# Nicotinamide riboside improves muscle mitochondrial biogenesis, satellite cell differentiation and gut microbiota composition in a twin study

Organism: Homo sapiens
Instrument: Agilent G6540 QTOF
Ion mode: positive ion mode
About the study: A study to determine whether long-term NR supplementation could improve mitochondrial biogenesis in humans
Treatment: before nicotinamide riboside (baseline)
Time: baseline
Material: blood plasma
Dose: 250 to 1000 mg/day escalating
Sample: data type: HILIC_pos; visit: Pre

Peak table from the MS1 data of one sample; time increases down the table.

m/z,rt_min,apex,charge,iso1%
193.974,8.51,7.5e2,-,-
380.336,8.51,6.7e2,-,-
437.346,8.51,6.6e2,-,-
384.402,8.51,5.8e2,-,-
408.367,8.52,7.9e2,-,-
496.420,8.53,6.3e2,-,-
226.177,8.53,5.3e2,-,-
316.320,8.53,5.2e2,-,-
275.929,8.53,4.8e2,-,-
199.130,8.55,7.0e2,-,-
428.335,8.57,5.4e2,-,-
272.231,8.58,5.0e2,-,-
244.191,8.60,8.6e2,-,-
279.157,8.60,5.8e2,-,-
377.326,8.60,5.0e2,-,-
226.156,8.60,4.4e2,-,-
707.488,8.61,3.9e2,-,-
675.674,8.62,4.9e2,-,-
212.142,8.64,8.0e2,-,-
424.365,8.64,7.6e2,-,-
112.039,8.64,5.4e2,-,-
322.287,8.64,4.7e2,-,-
222.113,8.66,9.4e2,-,-
195.184,8.67,7.5e2,-,-
165.112,8.67,4.6e2,-,-
413.269,8.67,4.3e2,-,-
282.280,8.67,3.9e2,-,-
227.174,8.68,7.4e2,-,-
203.065,8.71,5.0e2,-,-
312.363,8.72,5.2e2,-,-
181.169,8.72,3.9e2,-,-
279.161,8.73,5.2e2,-,-
226.181,8.75,5.1e2,-,-
199.132,8.76,6.6e2,-,-
284.296,8.76,5.6e2,-,-
483.406,8.77,4.5e2,-,-
413.264,8.77,4.0e2,-,-
226.159,8.79,5.7e2,-,-
340.350,8.79,4.4e2,-,-
237.235,8.79,4.2e2,-,-
336.323,8.81,6.0e2,-,-
664.457,8.82,6.9e2,-,-
350.329,8.82,6.3e2,-,-
90.935,8.82,4.1e2,-,-
496.424,8.83,6.6e2,-,-
123.082,8.83,5.9e2,-,-
239.081,8.83,5.0e2,-,-
243.287,8.83,4.4e2,-,-
157.133,8.83,4.0e2,-,-
158.963,8.84,4.2e2,-,-
384.351,8.85,8.6e2,-,-
439.383,8.85,3.9e2,-,-
157.169,8.85,3.9e2,-,-
350.324,8.86,7.0e2,-,-
336.319,8.86,4.8e2,-,-
141.959,8.87,8.8e2,-,-
369.385,8.87,7.1e2,-,-
172.956,8.87,5.0e2,-,-
571.465,8.87,3.9e2,-,-
496.419,8.88,5.9e2,-,-
424.362,8.89,7.2e2,-,-
193.973,8.89,6.5e2,-,-
437.344,8.89,5.7e2,-,-
145.984,8.90,7.4e2,-,-
212.144,8.90,4.6e2,-,-
244.191,8.92,9.7e2,-,-
214.253,8.92,4.8e2,-,-
428.333,8.93,4.2e2,-,-
570.458,8.95,7.8e2,-,-
199.135,8.95,4.4e2,-,-
708.509,8.96,6.5e2,-,-
214.918,8.96,4.6e2,-,-
358.090,8.96,4.3e2,-,-
393.291,8.98,4.6e2,-,-
380.333,8.99,5.0e2,-,-
658.508,8.99,4.0e2,-,-
157.135,9.00,4.1e2,-,-
104.070,9.01,8.1e2,-,-
272.231,9.01,6.5e2,-,-
218.983,9.02,8.1e2,-,-
229.196,9.02,4.5e2,-,-
172.957,9.02,4.0e2,-,-
193.973,9.04,6.8e2,-,-
226.159,9.04,5.4e2,-,-
413.268,9.04,4.2e2,-,-
211.002,9.04,4.0e2,-,-
538.537,9.05,4.4e2,-,-
136.930,9.06,5.6e2,-,-
218.985,9.08,5.7e2,-,-
255.945,9.09,5.6e2,-,-
125.071,9.09,4.9e2,-,-
119.089,9.10,1.0e3,-,-
279.159,9.10,5.6e2,-,-
203.064,9.11,4.4e2,-,-
208.133,9.12,7.0e2,-,-
243.287,9.12,3.8e2,-,-
237.232,9.13,5.9e2,-,-
193.930,9.14,5.2e2,-,-
527.432,9.15,5.7e2,-,-
614.482,9.15,5.1e2,-,-
225.131,9.16,7.4e2,-,-
112.038,9.17,6.7e2,-,-
212.143,9.18,7.1e2,-,-
372.346,9.18,4.3e2,-,-
165.112,9.19,5.8e2,-,-
239.083,9.19,4.1e2,-,-
565.566,9.19,3.9e2,-,-
276.196,9.20,8.4e2,-,-
340.351,9.20,4.1e2,-,-
709.515,9.20,4.0e2,-,-
408.366,9.21,5.1e2,-,-
364.339,9.21,4.4e2,-,-
428.384,9.21,4.0e2,-,-
239.148,9.21,3.9e2,-,-
152.946,9.22,4.6e2,-,-
468.387,9.23,7.2e2,-,-
229.199,9.23,5.0e2,-,-
369.383,9.23,4.9e2,-,-
90.935,9.23,4.8e2,-,-
408.369,9.25,6.3e2,-,-
312.363,9.25,6.3e2,-,-
211.003,9.28,4.7e2,-,-
322.286,9.29,7.6e2,-,-
193.974,9.29,4.9e2,-,-
336.326,9.30,7.8e2,-,-
226.157,9.30,5.5e2,-,-
395.357,9.30,4.0e2,-,-
130.159,9.31,1.8e3,-,-
540.446,9.32,6.0e2,-,-
584.472,9.32,3.8e2,-,-
235.093,9.33,7.9e2,-,-
123.055,9.33,5.5e2,-,-
124.039,9.33,4.6e2,-,-
178.122,9.33,4.2e2,-,-
227.174,9.34,6.6e2,-,-
419.318,9.34,4.2e2,-,-
193.143,9.35,8.5e2,-,-
422.324,9.35,4.1e2,-,-
658.511,9.35,4.0e2,-,-
195.186,9.35,4.0e2,-,-
483.410,9.36,5.0e2,-,-
145.984,9.36,4.5e2,-,-
239.148,9.36,4.5e2,-,-
565.566,9.37,4.5e2,-,-
322.289,9.37,4.0e2,-,-
139.050,9.38,4.7e2,-,-
226.162,9.39,4.3e2,-,-
111.055,9.41,7.8e2,-,-
168.121,9.41,4.9e2,-,-
266.223,9.41,3.9e2,-,-
199.129,9.42,7.4e2,-,-
394.166,9.43,1.1e3,-,-
369.383,9.43,4.9e2,-,-
157.133,9.43,4.9e2,-,-
218.984,9.44,7.4e2,-,-
137.071,9.44,5.2e2,-,-
308.292,9.44,4.8e2,-,-
235.000,9.46,8.1e2,-,-
422.326,9.46,4.4e2,-,-
237.234,9.47,6.1e2,-,-
275.933,9.47,3.9e2,-,-
408.367,9.48,6.8e2,-,-
435.322,9.49,1.2e3,-,-
424.364,9.50,5.7e2,-,-
212.145,9.53,4.6e2,-,-
229.199,9.55,6.6e2,-,-
279.160,9.55,6.3e2,-,-
340.351,9.56,5.6e2,-,-
243.284,9.56,4.8e2,-,-
540.446,9.56,4.8e2,-,-
226.159,9.57,6.4e2,-,-
336.324,9.57,6.3e2,-,-
146.081,9.57,5.1e2,-,-
413.266,9.57,4.6e2,-,-
182.138,9.57,4.3e2,-,-
225.131,9.58,7.2e2,-,-
235.092,9.58,4.9e2,-,-
266.224,9.59,4.7e2,-,-
158.155,9.60,8.5e2,-,-
316.320,9.60,5.9e2,-,-
372.345,9.60,4.0e2,-,-
272.234,9.60,4.0e2,-,-
452.393,9.61,4.9e2,-,-
237.232,9.62,5.5e2,-,-
152.947,9.62,4.5e2,-,-
223.217,9.63,5.4e2,-,-
124.039,9.64,4.4e2,-,-
428.338,9.65,5.3e2,-,-
237.166,9.65,4.8e2,-,-
218.982,9.66,5.3e2,-,-
114.091,9.67,4.4e2,-,-
276.198,9.68,6.7e2,-,-
284.294,9.69,4.8e2,-,-
251.189,9.69,4.5e2,-,-
139.049,9.70,4.7e2,-,-
229.199,9.72,7.6e2,-,-
413.269,9.73,4.0e2,-,-
310.311,9.74,1.0e3,-,-
350.323,9.74,4.8e2,-,-
384.404,9.75,5.6e2,-,-
237.170,9.75,3.9e2,-,-
239.083,9.76,5.7e2,-,-
195.186,9.76,5.2e2,-,-
675.677,9.76,5.2e2,-,-
157.171,9.76,4.0e2,-,-
112.039,9.77,8.1e2,-,-
310.309,9.77,4.5e2,-,-
565.566,9.77,3.9e2,-,-
243.287,9.78,4.6e2,-,-
325.199,9.80,4.7e2,-,-
276.195,9.81,7.0e2,-,-
212.145,9.82,6.6e2,-,-
424.360,9.82,4.1e2,-,-
145.076,9.84,6.5e2,-,-
199.129,9.84,5.6e2,-,-
322.288,9.84,4.5e2,-,-
199.143,9.84,4.4e2,-,-
340.350,9.85,5.5e2,-,-
123.055,9.85,4.8e2,-,-
139.049,9.85,3.8e2,-,-
146.079,9.87,5.2e2,-,-
211.086,9.88,4.4e2,-,-
235.092,9.89,4.0e2,-,-
208.133,9.90,7.3e2,-,-
136.112,9.90,7.1e2,-,-
151.035,9.90,5.2e2,-,-
129.101,9.91,7.5e2,-,-
570.458,9.91,5.8e2,-,-
422.324,9.91,4.9e2,-,-
225.129,9.91,4.8e2,-,-
212.144,9.93,6.1e2,-,-
145.985,9.93,5.8e2,-,-
393.291,9.94,5.0e2,-,-
177.958,9.95,5.1e2,-,-
380.333,9.96,4.4e2,-,-
266.223,9.98,4.5e2,-,-
214.254,9.99,5.4e2,-,-
226.159,9.99,5.0e2,-,-
223.217,10.00,4.2e2,-,-
103.050,10.00,3.9e2,-,-
336.324,10.01,6.8e2,-,-
166.122,10.01,5.0e2,-,-
237.231,10.01,4.8e2,-,-
242.284,10.02,1.7e3,-,-
208.134,10.02,7.0e2,-,-
251.184,10.02,6.6e2,-,-
350.327,10.02,5.8e2,-,-
452.394,10.02,4.4e2,-,-
237.169,10.03,9.0e2,-,-
273.255,10.03,5.3e2,-,-
193.929,10.03,4.6e2,-,-
129.102,10.04,7.6e2,-,-
708.509,10.04,5.9e2,-,-
256.174,10.04,5.0e2,-,-
179.127,10.05,5.5e2,-,-
369.385,10.05,4.8e2,-,-
218.982,10.06,8.2e2,-,-
358.365,10.06,4.0e2,-,-
272.234,10.07,4.8e2,-,-
382.379,10.08,1.1e3,-,-
340.350,10.09,5.5e2,-,-
243.288,10.09,4.0e2,-,-
496.417,10.10,5.8e2,-,-
137.070,10.10,4.8e2,-,-
225.131,10.11,6.0e2,-,-
196.125,10.11,5.8e2,-,-
239.082,10.11,4.4e2,-,-
222.113,10.12,1.0e3,-,-
229.198,10.12,6.5e2,-,-
237.233,10.13,8.0e2,-,-
203.063,10.13,6.1e2,-,-
239.147,10.15,4.8e2,-,-
196.151,10.16,6.4e2,-,-
123.055,10.16,6.3e2,-,-
452.393,10.16,4.4e2,-,-
193.930,10.16,4.1e2,-,-
145.984,10.17,4.8e2,-,-
424.362,10.17,4.1e2,-,-
227.175,10.18,8.3e2,-,-
211.087,10.18,4.4e2,-,-
614.479,10.19,5.1e2,-,-
526.430,10.20,7.4e2,-,-
152.118,10.21,1.3e3,-,-
182.985,10.21,1.3e3,-,-
708.506,10.21,6.0e2,-,-
89.059,10.21,5.2e2,-,-
392.288,10.22,2.4e3,-,-
340.355,10.22,3.9e2,-,-
195.185,10.23,6.1e2,-,-
208.137,10.23,4.6e2,-,-
179.126,10.25,7.3e2,-,-
369.383,10.25,3.9e2,-,-
340.350,10.26,5.4e2,-,-
272.233,10.26,5.2e2,-,-
182.137,10.26,4.8e2,-,-
142.097,10.27,7.0e2,-,-
393.291,10.28,6.0e2,-,-
419.314,10.28,4.7e2,-,-
664.460,10.29,6.4e2,-,-
316.322,10.30,4.9e2,-,-
226.164,10.30,4.7e2,-,-
162.128,10.30,4.2e2,-,-
103.050,10.31,5.5e2,-,-
512.416,10.31,5.3e2,-,-
437.346,10.32,1.1e3,-,-
129.102,10.32,7.7e2,-,-
350.326,10.32,5.4e2,-,-
227.174,10.32,4.6e2,-,-
385.350,10.33,4.9e2,-,-
124.039,10.37,4.7e2,-,-
117.091,10.37,4.5e2,-,-
178.105,10.37,4.5e2,-,-
141.959,10.39,9.1e2,-,-
226.159,10.39,5.2e2,-,-
364.340,10.39,5.1e2,-,-
161.070,10.39,3.9e2,-,-
193.928,10.40,4.3e2,-,-
273.255,10.41,4.2e2,-,-
222.114,10.43,1.3e3,-,-
385.350,10.43,4.7e2,-,-
340.350,10.44,5.4e2,-,-
383.399,10.45,2.5e3,1,27
112.038,10.45,7.0e2,-,-
179.128,10.45,6.4e2,-,-
279.158,10.45,5.8e2,-,-
150.127,10.45,5.2e2,-,-
162.126,10.45,4.9e2,-,-
325.198,10.45,3.9e2,-,-
322.286,10.46,4.0e2,-,-
310.309,10.47,5.0e2,-,-
277.197,10.47,4.1e2,-,-
135.043,10.47,3.9e2,-,-
123.087,10.48,6.1e2,-,-
240.182,10.49,4.4e2,-,-
90.090,10.49,4.1e2,-,-
369.386,10.50,4.6e2,-,-
134.071,10.50,3.9e2,-,-
150.112,10.51,7.9e2,-,-
208.134,10.51,7.7e2,-,-
196.156,10.51,5.4e2,-,-
312.364,10.51,4.0e2,-,-
394.165,10.52,1.4e3,-,-
145.076,10.52,7.9e2,-,-
325.203,10.52,6.3e2,-,-
179.125,10.52,5.2e2,-,-
664.460,10.52,5.1e2,-,-
59.049,10.52,4.6e2,-,-
113.070,10.54,4.1e2,-,-
103.049,10.55,4.1e2,-,-
195.185,10.56,5.4e2,-,-
238.172,10.56,5.0e2,-,-
298.223,10.56,4.3e2,-,-
134.117,10.56,3.8e2,-,-
119.089,10.57,1.4e3,-,-
149.023,10.57,1.2e3,-,-
155.081,10.57,6.1e2,-,-
482.402,10.57,5.9e2,-,-
236.150,10.57,4.3e2,-,-
452.393,10.57,4.0e2,-,-
316.320,10.57,3.9e2,-,-
182.138,10.59,5.0e2,-,-
168.123,10.60,1.9e3,-,-
123.084,10.60,6.2e2,-,-
89.060,10.61,6.5e2,-,-
169.096,10.61,4.3e2,-,-
193.143,10.62,1.1e3,-,-
279.161,10.62,7.6e2,-,-
312.237,10.62,6.5e2,-,-
281.196,10.63,7.9e2,-,-
196.155,10.63,4.9e2,-,-
676.681,10.63,4.6e2,-,-
295.212,10.64,1.1e3,-,-
239.149,10.64,1.1e3,-,-
256.175,10.64,8.4e2,-,-
384.403,10.64,8.1e2,-,-
312.363,10.64,4.8e2,-,-
527.436,10.64,4.7e2,-,-
166.121,10.64,4.5e2,-,-
273.253,10.64,3.9e2,-,-
223.155,10.65,1.8e3,-,-
152.099,10.65,6.2e2,-,-
309.225,10.65,5.6e2,-,-
117.091,10.65,4.4e2,-,-
193.930,10.65,4.4e2,-,-
288.290,10.66,1.1e3,-,-
124.039,10.66,5.0e2,-,-
244.192,10.66,4.9e2,-,-
103.050,10.66,4.2e2,-,-
153.138,10.66,4.1e2,-,-
251.185,10.67,1.4e3,-,-
393.292,10.67,5.5e2,-,-
199.130,10.67,5.1e2,-,-
153.103,10.67,4.2e2,-,-
563.464,10.67,3.9e2,-,-
209.138,10.68,9.2e2,-,-
196.126,10.68,8.9e2,-,-
225.130,10.68,6.2e2,-,-
240.150,10.68,4.6e2,-,-
358.093,10.68,3.9e2,-,-
708.511,10.69,1.7e3,1,52
